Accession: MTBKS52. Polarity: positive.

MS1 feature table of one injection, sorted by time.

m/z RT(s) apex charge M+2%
411.103 283 7.2e1 - -
931.195 283 6.9e1 - -
448.343 283 2.4e1 - -
445.104 283 6.6e1 - -
547.038 283 4.5e1 - -
964.146 284 1.4e1 - -
655.171 285 6.8e1 - -
419.094 285 7.4e1 - -
668.143 285 2.5e1 - -
112.012 286 1.3e1 - -
549.150 286 5.3e1 - -
625.162 286 3.8e1 - -
339.093 286 3.4e1 - -
699.044 286 2.3e1 - -
115.962 286 1.3e1 - -
177.050 287 3.0e1 - -
597.146 288 1.3e1 - -
113.962 289 5.6e1 - -
128.949 289 4.6e1 - -
207.059 290 6.4e1 - -
854.117 290 2.1e1 - -
576.044 291 5.5e1 - -
531.046 291 4.9e1 - -
1299.281 291 2.2e1 - -
1010.196 291 1.6e1 - -
991.204 292 6.8e1 - -
530.035 292 4.1e1 - -
441.100 292 3.8e1 - -
572.053 292 1.6e1 - -
357.091 292 6.7e1 - -
177.053 292 5.5e1 - -
1300.232 293 6.2e1 1 -
1270.265 293 3.2e1 - -
1265.322 293 2.8e1 - -
571.064 293 2.5e1 - -
775.166 293 6.8e1 - -
1542.394 293 3.2e1 - -
618.060 293 1.6e1 - -
793.170 294 7.8e1 - -
826.091 294 2.7e1 - -
330.072 294 2.2e1 - -
414.052 294 2.1e1 - -
649.077 294 2.5e1 - -
833.205 294 1.5e1 - -
347.074 295 6.8e1 - -
408.207 295 5.5e1 - -
509.120 295 5.4e1 - -
141.953 296 3.4e1 - -
516.137 297 5.4e1 - -
581.143 298 5.8e1 - -
355.109 298 6.2e1 - -
495.106 298 2.5e1 - -
453.224 298 2.3e1 - -
273.160 298 1.8e1 - -
580.141 299 1.5e1 - -
347.074 299 5.0e1 - -
112.012 299 2.4e1 - -
447.118 300 2.6e1 - -
130.964 300 4.8e1 - -
946.271 301 1.9e1 - -
189.087 302 7.8e1 - -
510.215 302 7.3e1 - -
515.177 302 7.3e1 - -
128.947 302 4.3e1 - -
546.109 302 4.3e1 - -
207.096 302 4.2e1 - -
569.299 302 4.7e1 2 -
477.135 303 6.7e1 - -
361.229 303 4.4e1 - -
110.013 303 1.4e1 - -
449.123 303 1.3e1 - -
113.962 304 6.0e1 - -
341.137 304 2.0e1 - -
433.121 304 1.3e1 - -
772.209 305 1.8e1 - -
207.059 306 6.1e1 - -
579.150 306 5.2e1 - -
163.057 306 6.5e1 - -
145.048 306 5.1e1 - -
479.110 306 5.1e1 - -
271.076 306 3.2e1 - -
599.116 306 2.0e1 - -
463.147 307 7.0e1 - -
425.193 307 6.3e1 - -
127.036 307 6.2e1 - -
443.225 307 3.3e1 - -
186.952 307 3.3e1 - -
623.138 307 2.7e1 - -
477.130 308 5.0e1 - -
552.190 308 1.7e1 - -
156.960 308 1.6e1 - -
801.203 310 7.0e1 - -
128.949 310 5.2e1 - -
803.210 310 1.7e1 - -
111.981 311 2.3e1 - -
315.229 312 4.3e1 - -
141.957 312 3.6e1 - -
477.275 313 6.8e1 - -
315.223 313 4.4e1 - -
937.244 313 3.3e1 - -
451.136 313 3.2e1 - -
433.253 313 2.0e1 - -
327.119 313 3.5e1 - -
325.101 313 1.4e1 - -
393.183 314 1.5e1 - -
463.119 315 4.0e1 - -
207.064 315 3.4e1 - -
105.031 315 2.1e1 - -
113.963 316 5.0e1 - -
123.036 316 2.0e1 - -
111.980 317 1.3e1 - -
477.131 318 2.4e1 - -
592.040 318 7.9e1 - -
1040.155 318 5.4e1 - -
1311.329 318 1.4e1 - -
590.059 319 3.1e1 - -
633.063 319 3.0e1 - -
629.082 319 1.3e1 - -
1010.192 319 1.3e1 - -
588.064 319 7.8e1 - -
515.127 320 5.5e1 - -
441.171 320 1.6e1 - -
169.976 320 1.6e1 - -
177.050 322 2.4e1 - -
653.163 323 5.2e1 - -
186.951 323 4.2e1 - -
141.954 323 3.0e1 - -
145.927 323 1.3e1 - -
111.016 324 4.9e1 - -
171.989 324 1.5e1 - -
835.252 324 6.0e1 - -
159.966 324 1.2e1 - -
829.260 325 2.0e1 - -
128.948 325 5.8e1 - -
846.194 325 4.7e1 - -
112.013 325 1.8e1 - -
113.961 326 6.1e1 - -
847.184 326 2.0e1 - -
347.072 326 1.5e1 - -
158.002 326 1.3e1 - -
112.015 327 2.5e1 - -
186.952 328 3.4e1 - -
169.976 328 2.2e1 - -
771.204 329 6.2e1 - -
772.198 329 3.0e1 - -
712.187 330 5.7e1 - -
177.053 330 2.5e1 - -
207.061 330 1.2e1 - -
111.982 330 2.2e1 - -
128.951 331 4.8e1 - -
755.239 332 6.8e1 1 -
112.010 332 1.9e1 - -
331.078 332 5.0e1 - -
671.182 332 3.9e1 1 -
186.957 332 3.1e1 - -
177.050 332 2.3e1 - -
100.503 332 1.4e1 - -
141.952 333 3.8e1 - -
736.196 333 3.1e1 - -
815.186 333 2.4e1 - -
735.307 333 1.7e1 - -
157.998 334 1.7e1 - -
110.014 334 2.0e1 - -
835.250 335 5.3e1 - -
115.961 336 1.7e1 - -
139.981 336 1.3e1 - -
802.205 336 2.2e1 - -
744.210 337 1.3e1 - -
741.206 338 3.7e1 - -
115.964 338 1.3e1 - -
772.240 340 3.5e1 - -
110.015 340 1.8e1 - -
429.102 340 3.5e1 - -
347.085 340 2.1e1 - -
519.102 341 2.2e1 - -
551.135 341 5.6e1 - -
433.113 341 2.5e1 - -
127.031 341 1.5e1 - -
592.227 342 1.6e1 - -
586.260 342 4.2e1 - -
591.214 343 5.9e1 - -
451.140 343 4.9e1 - -
331.070 343 2.6e1 - -
570.219 343 1.8e1 - -
673.061 344 6.2e1 - -
601.099 344 3.2e1 - -
578.102 345 4.6e1 - -
711.166 345 4.1e1 - -
773.231 345 3.2e1 - -
236.171 345 1.2e1 - -
550.114 346 7.1e1 - -
461.189 346 3.8e1 - -
114.971 346 1.4e1 - -
411.030 347 6.5e1 - -
111.980 347 2.4e1 - -
157.999 347 1.8e1 - -
169.971 347 1.3e1 - -
112.954 348 1.8e1 - -
746.194 350 7.0e1 - -
186.956 351 4.1e1 - -
805.196 351 3.5e1 - -
741.192 351 3.1e1 - -
130.964 352 6.8e1 - -
115.964 352 1.7e1 - -
114.967 352 1.5e1 - -
1209.362 353 2.3e1 - -
578.119 353 1.2e1 - -
508.148 353 3.5e1 - -
112.013 353 2.5e1 - -
509.137 353 1.6e1 - -
121.025 354 7.0e1 - -
477.222 354 5.4e1 - -
757.181 354 1.6e1 - -
110.015 354 1.6e1 - -
330.981 354 3.2e1 - -
232.971 354 2.0e1 - -
1462.439 356 3.8e1 - -
1139.234 357 1.7e1 - -
186.954 357 3.4e1 - -
115.959 358 1.6e1 - -
461.185 358 2.8e1 - -
158.000 358 1.8e1 - -
688.170 358 1.6e1 - -
237.946 358 1.6e1 - -
687.183 359 3.5e1 - -
128.949 360 5.6e1 - -
805.211 360 6.2e1 - -
130.962 361 5.6e1 - -
145.925 362 1.5e1 - -
139.978 362 1.4e1 - -
469.097 362 4.9e1 - -
631.143 362 3.9e1 - -
100.504 362 1.5e1 - -
699.177 363 6.8e1 1 -
113.961 363 6.0e1 - -
728.170 364 2.7e1 - -
115.959 364 1.9e1 - -
797.187 364 2.3e1 - -
177.053 365 1.9e1 - -
829.116 365 1.8e1 - -
112.010 365 2.8e1 - -
579.121 365 2.7e1 - -
527.138 366 1.3e1 - -
159.956 366 1.4e1 - -
629.120 367 5.7e1 - -
141.957 367 4.3e1 - -
113.961 369 6.5e1 - -
711.168 369 1.5e1 - -
691.198 369 1.7e1 - -
671.184 370 4.0e1 - -
143.953 370 1.3e1 - -
130.962 374 5.6e1 - -
156.962 374 1.7e1 - -
177.048 374 1.3e1 - -
141.955 374 3.6e1 - -
169.975 375 1.9e1 - -
114.964 375 1.3e1 - -
110.015 376 2.3e1 - -
803.210 376 1.5e1 - -
683.347 379 5.2e1 - -
257.219 379 4.4e1 - -
283.234 379 2.6e1 - -
301.247 379 7.6e1 - -
365.060 380 2.2e1 - -
169.971 380 1.8e1 - -
714.271 380 6.6e1 - -
437.281 380 2.4e1 - -
683.336 381 4.5e1 - -
141.956 382 3.4e1 - -
715.274 382 3.0e1 - -
130.961 383 5.4e1 - -
457.098 383 2.1e1 - -
112.956 384 1.8e1 - -
110.013 385 1.9e1 - -
269.128 387 2.4e1 - -
169.971 387 1.6e1 - -
803.231 387 1.4e1 - -
111.983 387 2.3e1 - -
128.950 388 6.1e1 - -
157.995 388 1.5e1 - -
269.134 389 2.9e1 - -
171.988 389 1.4e1 - -
115.960 390 1.7e1 - -
114.966 390 1.5e1 - -
117.931 390 1.5e1 - -
112.013 391 3.1e1 - -
159.958 391 1.2e1 - -
141.956 392 4.8e1 - -
823.320 392 2.1e1 - -
128.947 393 6.1e1 - -
100.507 394 1.7e1 - -
110.014 394 2.2e1 - -
764.385 396 3.1e1 - -
711.342 396 2.6e1 1 -
729.347 396 3.8e1 - -
769.346 396 2.9e1 - -
801.278 397 4.9e1 1 -
145.928 397 1.9e1 - -
800.281 397 5.5e1 - -
730.356 398 1.6e1 - -
115.961 399 1.8e1 - -
1463.892 399 1.2e1 - -
111.981 400 2.6e1 - -
301.244 400 2.2e1 - -
100.504 401 1.4e1 - -
156.963 401 1.4e1 - -
186.953 402 5.4e1 - -
154.986 403 1.5e1 - -
169.972 404 1.9e1 - -
128.950 405 7.3e1 - -
171.987 405 1.5e1 - -
115.961 407 1.9e1 - -
100.507 407 1.3e1 - -
241.887 409 1.3e1 - -
143.960 409 1.3e1 - -
141.956 410 4.4e1 - -
111.979 411 1.9e1 - -
171.989 411 1.4e1 - -
112.013 414 3.4e1 - -
169.971 414 2.1e1 - -
100.503 415 1.6e1 - -
143.954 416 1.7e1 - -
415.149 416 2.4e1 - -
115.961 416 1.7e1 - -
113.961 417 6.9e1 - -
112.014 417 3.1e1 - -
112.956 418 1.7e1 - -
171.990 419 1.2e1 - -
169.976 420 1.8e1 - -
130.965 421 5.5e1 - -
149.949 421 1.3e1 - -
130.963 424 7.0e1 - -
111.978 424 2.4e1 - -
528.147 425 2.8e1 - -
154.982 425 1.3e1 - -
112.956 425 1.5e1 - -
112.012 426 4.2e1 - -
145.936 426 1.3e1 - -
110.015 426 2.5e1 - -
100.506 426 2.0e1 - -
111.981 427 2.8e1 - -
128.948 427 5.5e1 - -
158.003 427 1.5e1 - -
711.351 428 3.4e1 - -
195.133 428 8.0e1 - -
141.958 428 3.5e1 - -
145.925 428 1.8e1 - -
149.130 429 3.1e1 - -
528.136 429 2.7e1 - -
130.963 430 5.8e1 - -
294.211 430 2.9e1 - -
383.141 431 4.1e1 - -
112.957 432 1.7e1 - -
186.952 433 4.7e1 - -
385.149 433 2.2e1 - -
497.136 433 2.0e1 - -
383.147 434 2.1e1 - -
659.120 435 3.2e1 - -
157.997 435 1.8e1 - -
112.953 435 1.7e1 - -
114.970 435 1.3e1 - -
527.147 437 6.0e1 - -
1461.788 437 1.4e1 - -
110.017 438 2.4e1 - -
145.928 438 2.1e1 - -
503.202 438 1.8e1 - -
528.152 439 1.9e1 - -
182.981 439 1.4e1 - -
128.949 440 6.7e1 - -
141.957 440 3.7e1 - -
111.983 442 1.7e1 - -
143.957 445 1.7e1 - -
130.963 445 6.9e1 - -
111.514 445 1.5e1 - -
111.979 446 2.5e1 - -
110.014 448 2.8e1 - -
112.957 448 2.3e1 - -
117.931 448 1.3e1 - -
115.960 450 2.4e1 - -
186.952 451 5.3e1 - -
141.956 451 4.2e1 - -
169.973 451 1.6e1 - -
128.948 452 6.5e1 - -
110.018 452 1.8e1 - -
145.928 453 1.7e1 - -
714.382 454 7.1e1 1 -
149.128 454 3.8e1 - -
362.286 454 3.3e1 - -
177.122 454 2.6e1 - -
135.114 454 1.4e1 - -
366.142 454 6.0e1 - -
266.053 454 5.7e1 - -
296.219 454 3.0e1 - -
348.267 454 2.0e1 - -
213.146 454 1.8e1 - -
278.218 455 2.5e1 - -
133.096 455 1.5e1 - -
308.077 455 1.4e1 - -
354.219 455 4.7e1 - -
111.982 455 2.6e1 - -
